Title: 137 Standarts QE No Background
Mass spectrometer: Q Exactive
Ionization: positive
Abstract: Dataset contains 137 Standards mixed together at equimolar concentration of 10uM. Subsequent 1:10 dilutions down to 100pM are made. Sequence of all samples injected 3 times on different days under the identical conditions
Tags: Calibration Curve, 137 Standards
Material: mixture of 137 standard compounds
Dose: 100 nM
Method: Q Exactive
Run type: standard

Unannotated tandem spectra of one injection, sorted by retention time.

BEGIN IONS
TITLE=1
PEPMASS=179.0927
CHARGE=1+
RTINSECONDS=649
137.082 100
179.093 17
95.061 17
161.083 3
120.056 3
110.072 2
END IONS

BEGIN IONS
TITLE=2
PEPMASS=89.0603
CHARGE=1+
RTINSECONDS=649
87.005 100
86.506 12
77.999 12
89.060 9
83.294 5
79.676 5
END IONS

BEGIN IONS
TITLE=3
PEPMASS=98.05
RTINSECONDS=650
81.045 100
98.048 89
87.005 41
81.053 21
77.999 5
90.948 4
END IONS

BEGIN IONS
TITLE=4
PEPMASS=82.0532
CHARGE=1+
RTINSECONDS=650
82.066 100
82.053 100
82.049 63
81.045 35
82.043 16
END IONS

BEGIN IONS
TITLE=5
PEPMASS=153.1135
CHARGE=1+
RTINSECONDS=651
112.087 100
153.114 48
136.087 26
111.092 20
95.061 12
110.072 8
85.077 7
97.065 7
111.080 6
109.102 6
135.117 5
107.086 4
93.070 4
121.029 3
109.076 3
95.086 3
95.050 2
82.053 2
83.050 2
123.079 2
END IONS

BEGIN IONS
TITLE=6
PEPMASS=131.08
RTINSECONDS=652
88.005 100
85.077 60
97.010 31
115.965 23
98.048 20
79.000 11
89.941 11
107.951 6
116.972 4
121.966 4
98.085 4
91.055 3
89.881 2
END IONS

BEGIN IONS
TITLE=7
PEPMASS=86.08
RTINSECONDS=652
86.085 100
86.080 62
86.044 37
86.061 33
85.077 23
86.037 8
END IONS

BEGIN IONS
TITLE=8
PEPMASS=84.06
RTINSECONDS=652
84.056 100
84.045 97
84.064 46
84.081 14
83.061 1
END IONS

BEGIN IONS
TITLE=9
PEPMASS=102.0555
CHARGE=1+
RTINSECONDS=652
84.053 100
90.001 93
91.001 92
85.085 80
84.081 71
END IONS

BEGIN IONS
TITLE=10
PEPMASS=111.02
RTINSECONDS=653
88.005 100
97.010 39
94.066 14
96.069 5
96.056 5
106.015 4
93.071 3
78.999 3
END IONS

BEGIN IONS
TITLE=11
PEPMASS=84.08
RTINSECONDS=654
84.045 100
84.056 99
84.064 47
84.081 15
END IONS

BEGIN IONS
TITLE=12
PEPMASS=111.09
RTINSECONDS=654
111.092 100
88.005 32
97.010 15
94.066 3
96.056 1
79.000 1
96.069 1
84.081 1
END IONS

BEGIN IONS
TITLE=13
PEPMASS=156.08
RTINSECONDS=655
110.072 100
98.048 28
139.074 28
114.066 8
156.077 6
97.077 5
139.123 2
END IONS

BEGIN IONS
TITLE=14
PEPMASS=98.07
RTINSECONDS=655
98.072 100
81.045 21
87.005 7
81.053 4
83.056 1
END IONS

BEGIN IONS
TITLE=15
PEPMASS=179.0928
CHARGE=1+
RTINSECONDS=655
137.082 100
95.061 18
179.093 18
161.082 3
120.056 3
END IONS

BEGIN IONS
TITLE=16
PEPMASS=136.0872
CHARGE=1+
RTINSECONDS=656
136.087 100
95.061 42
109.077 27
96.069 24
119.061 7
107.061 2
83.061 2
82.066 2
108.056 2
107.086 1
END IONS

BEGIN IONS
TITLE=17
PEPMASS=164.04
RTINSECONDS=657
164.043 100
123.067 39
123.092 38
113.964 34
123.075 32
121.076 23
147.092 22
97.076 21
END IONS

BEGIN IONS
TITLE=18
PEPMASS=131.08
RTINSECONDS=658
85.077 100
88.005 99
98.048 24
97.010 24
115.965 22
89.941 17
107.951 7
116.972 6
98.085 5
121.966 5
97.077 4
80.005 3
END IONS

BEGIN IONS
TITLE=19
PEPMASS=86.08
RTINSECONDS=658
86.085 100
86.080 58
86.044 36
86.061 35
85.077 24
86.037 7
END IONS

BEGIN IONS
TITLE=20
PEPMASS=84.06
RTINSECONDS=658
84.056 100
84.045 83
84.064 47
84.081 15
83.061 1
END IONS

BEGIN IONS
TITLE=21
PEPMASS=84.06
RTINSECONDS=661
84.045 100
84.056 93
84.064 55
84.081 20
83.061 1
END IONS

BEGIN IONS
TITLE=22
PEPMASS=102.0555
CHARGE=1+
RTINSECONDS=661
91.001 100
90.001 90
102.056 87
84.082 72
END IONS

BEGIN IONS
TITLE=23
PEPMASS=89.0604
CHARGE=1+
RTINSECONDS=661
87.005 100
77.999 24
89.060 8
75.962 5
END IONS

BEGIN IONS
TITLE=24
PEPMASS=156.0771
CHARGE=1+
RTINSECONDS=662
110.072 100
98.048 21
139.074 15
114.067 6
END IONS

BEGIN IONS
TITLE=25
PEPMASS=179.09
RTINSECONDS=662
137.082 100
179.093 18
95.061 17
120.056 3
161.083 3
138.103 2
110.072 2
END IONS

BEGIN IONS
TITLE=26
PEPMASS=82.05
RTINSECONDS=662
82.053 100
82.049 55
78.945 3
END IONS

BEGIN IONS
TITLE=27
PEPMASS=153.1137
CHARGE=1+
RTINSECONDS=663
112.087 100
153.114 47
136.087 27
111.092 18
95.061 13
110.072 11
97.065 9
85.077 7
135.117 6
109.102 5
107.086 5
95.086 5
111.080 4
95.050 3
121.028 3
83.050 3
109.077 3
93.070 3
82.053 3
111.067 2
END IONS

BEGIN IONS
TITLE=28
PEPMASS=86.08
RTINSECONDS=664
86.085 100
86.080 68
86.061 37
86.044 34
85.077 25
86.037 9
86.007 1
END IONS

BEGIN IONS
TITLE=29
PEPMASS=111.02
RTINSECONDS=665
88.005 100
97.010 43
94.066 8
79.000 5
96.056 4
83.061 3
96.069 3
106.015 2
END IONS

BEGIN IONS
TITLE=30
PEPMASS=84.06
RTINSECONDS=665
84.056 100
84.045 79
84.064 42
84.081 9
END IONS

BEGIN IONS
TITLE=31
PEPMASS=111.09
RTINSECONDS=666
111.092 100
88.005 47
97.010 22
94.066 3
79.000 2
96.056 2
END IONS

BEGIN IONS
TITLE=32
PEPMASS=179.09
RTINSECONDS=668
137.082 100
95.061 17
179.093 17
110.072 3
161.082 3
120.056 3
138.103 2
END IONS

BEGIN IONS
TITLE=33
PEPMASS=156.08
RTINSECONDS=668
110.072 100
98.048 29
139.074 27
114.067 6
97.077 2
END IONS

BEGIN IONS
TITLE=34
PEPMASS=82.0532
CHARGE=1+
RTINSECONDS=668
82.066 100
82.053 96
82.049 60
81.046 34
END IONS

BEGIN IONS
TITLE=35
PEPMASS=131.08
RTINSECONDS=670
88.005 100
85.077 55
97.010 32
115.964 21
98.048 13
89.940 10
79.000 7
107.951 4
116.972 3
121.967 3
98.085 2
END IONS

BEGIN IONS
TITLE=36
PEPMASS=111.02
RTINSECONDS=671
88.005 100
97.010 34
94.066 6
79.000 4
96.056 3
93.071 3
96.069 2
106.015 2
END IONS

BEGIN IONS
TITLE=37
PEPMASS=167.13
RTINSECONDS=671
125.082 100
167.129 11
150.103 10
109.077 6
126.103 3
149.024 3
124.087 2
END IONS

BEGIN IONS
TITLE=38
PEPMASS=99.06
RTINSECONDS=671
82.066 100
88.005 22
81.070 14
97.010 8
END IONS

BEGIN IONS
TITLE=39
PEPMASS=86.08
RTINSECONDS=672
86.085 100
86.080 62
86.061 37
86.044 32
85.077 25
86.037 6
END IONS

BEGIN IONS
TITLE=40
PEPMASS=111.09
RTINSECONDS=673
111.092 100
88.005 40
97.010 14
94.066 3
96.069 2
96.056 1
END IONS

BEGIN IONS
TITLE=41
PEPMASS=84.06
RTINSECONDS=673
84.056 100
84.045 80
84.064 56
84.081 15
83.061 1
END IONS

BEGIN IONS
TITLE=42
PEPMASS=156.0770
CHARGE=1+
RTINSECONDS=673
110.072 100
98.048 30
139.074 29
114.067 8
END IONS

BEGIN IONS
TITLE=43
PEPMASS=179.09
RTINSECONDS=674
137.082 100
179.093 18
95.061 16
120.056 3
161.083 3
END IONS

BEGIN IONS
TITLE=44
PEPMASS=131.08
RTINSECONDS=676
88.005 100
85.077 37
97.010 33
115.965 19
98.048 11
79.000 9
89.941 7
116.972 7
107.951 3
121.967 2
END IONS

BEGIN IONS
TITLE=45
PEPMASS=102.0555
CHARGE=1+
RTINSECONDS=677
84.053 100
91.001 54
99.007 48
90.002 47
84.081 45
87.110 37
END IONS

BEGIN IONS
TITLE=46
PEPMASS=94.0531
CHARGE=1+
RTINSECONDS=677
94.053 100
91.002 77
END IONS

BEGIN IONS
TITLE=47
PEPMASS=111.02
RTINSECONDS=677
88.005 100
97.010 32
94.066 7
79.000 6
96.056 3
96.069 3
93.070 2
END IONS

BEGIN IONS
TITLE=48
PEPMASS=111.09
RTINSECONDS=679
111.092 100
88.005 43
97.010 19
94.066 3
96.069 1
106.015 1
79.000 1
END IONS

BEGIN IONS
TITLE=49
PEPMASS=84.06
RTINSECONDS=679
84.056 100
84.045 80
84.064 44
84.081 13
END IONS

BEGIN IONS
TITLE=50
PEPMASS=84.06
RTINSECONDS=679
84.056 100
84.045 76
84.064 45
84.081 13
83.061 1
END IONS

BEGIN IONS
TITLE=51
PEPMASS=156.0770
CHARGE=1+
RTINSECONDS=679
110.072 100
139.074 19
98.048 18
114.067 6
97.077 4
END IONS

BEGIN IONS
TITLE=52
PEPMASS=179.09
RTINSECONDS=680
137.082 100
95.061 18
179.093 17
138.102 3
161.083 3
120.056 3
162.103 2
136.087 2
110.072 2
END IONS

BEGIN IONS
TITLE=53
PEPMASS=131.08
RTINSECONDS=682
88.005 100
85.077 67
97.010 41
115.965 25
89.941 21
98.048 18
107.951 10
116.973 6
79.000 5
120.966 3
121.967 3
98.085 3
END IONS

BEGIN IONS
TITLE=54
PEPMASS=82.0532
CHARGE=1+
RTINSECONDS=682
82.053 100
82.066 82
82.049 51
81.045 45
END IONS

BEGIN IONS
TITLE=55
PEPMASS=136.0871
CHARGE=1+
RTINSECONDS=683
136.087 100
95.061 47
109.077 28
96.069 25
119.061 6
108.090 3
83.061 3
107.061 2
81.045 2
94.049 1
93.045 1
80.050 1
91.055 1
76.986 1
END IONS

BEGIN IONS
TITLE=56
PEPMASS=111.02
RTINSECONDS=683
88.005 100
97.010 42
94.066 6
79.000 3
96.069 3
96.056 2
106.015 2
93.071 2
END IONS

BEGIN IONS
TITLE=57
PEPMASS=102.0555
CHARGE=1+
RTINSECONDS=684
91.001 100
84.053 93
90.001 55
85.085 53
END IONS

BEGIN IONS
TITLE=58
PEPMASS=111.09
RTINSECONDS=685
111.092 100
88.005 62
97.010 20
79.000 3
94.066 3
96.056 1
96.069 1
END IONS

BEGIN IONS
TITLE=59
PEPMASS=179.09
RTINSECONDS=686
137.082 100
95.061 17
179.093 17
120.056 4
161.083 3
110.072 2
138.103 2
162.102 2
END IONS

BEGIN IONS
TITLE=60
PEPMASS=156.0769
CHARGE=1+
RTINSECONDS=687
110.072 100
98.048 20
139.074 20
114.067 6
97.077 5
98.097 2
156.077 2
END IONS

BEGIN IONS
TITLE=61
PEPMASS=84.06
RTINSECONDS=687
84.056 100
84.045 72
84.064 45
84.081 13
83.061 1
END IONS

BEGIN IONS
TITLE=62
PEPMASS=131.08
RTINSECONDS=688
88.005 100
97.010 33
85.077 24
115.964 18
79.000 8
89.941 5
98.048 5
116.972 5
107.951 4
END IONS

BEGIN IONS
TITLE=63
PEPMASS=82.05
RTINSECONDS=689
82.053 100
82.066 80
82.049 47
81.045 40
END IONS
